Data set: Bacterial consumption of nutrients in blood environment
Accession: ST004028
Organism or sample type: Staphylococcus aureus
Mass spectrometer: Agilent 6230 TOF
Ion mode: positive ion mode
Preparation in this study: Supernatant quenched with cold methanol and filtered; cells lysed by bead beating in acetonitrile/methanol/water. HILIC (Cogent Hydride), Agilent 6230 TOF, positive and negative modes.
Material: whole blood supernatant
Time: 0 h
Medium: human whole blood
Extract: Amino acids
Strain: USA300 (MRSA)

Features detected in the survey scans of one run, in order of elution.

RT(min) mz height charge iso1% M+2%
5.33 199.126 3.8e4 - - -
5.33 185.110 2.9e4 - - -
5.33 70.065 2.2e4 - - -
5.33 213.142 1.6e4 - - -
5.33 1129.496 9.1e3 - - -
5.35 154.059 4.4e4 - - -
5.35 193.171 2.5e4 - - -
5.35 112.086 1.7e4 - - -
5.35 158.153 1.0e4 - - -
5.35 183.100 9.1e3 - - -
5.35 164.031 8.8e3 - - -
5.36 183.163 2.6e4 - - -
5.36 55.029 2.5e4 - - -
5.36 204.039 2.2e4 - - -
5.36 124.082 1.8e4 - - -
5.36 540.320 1.4e4 - - -
5.36 780.550 1.3e4 - - -
5.36 881.364 9.9e3 - - -
5.36 736.542 8.6e3 - - -
5.38 378.198 1.7e4 - - -
5.38 482.277 1.6e4 - - -
5.38 426.216 1.3e4 - - -
5.38 399.126 9.9e3 - - -
5.38 394.249 9.8e3 - - -
5.38 298.029 9.5e3 - - -
5.38 482.406 8.4e3 - - -
5.38 69.045 8.3e3 - - -
5.38 532.394 8.1e3 - - -
5.38 300.008 8.0e3 - - -
5.38 353.982 7.8e3 - - -
5.40 269.997 2.7e4 - - -
5.40 285.993 1.2e4 - - -
5.40 405.973 1.2e4 - - -
5.40 697.526 1.2e4 1 46 -
5.40 110.059 1.1e4 - - -
5.40 473.959 1.1e4 - - -
5.40 80.049 1.1e4 - - -
5.40 726.560 9.3e3 - - -
5.40 541.946 8.7e3 - - -
5.40 218.006 8.7e3 - - -
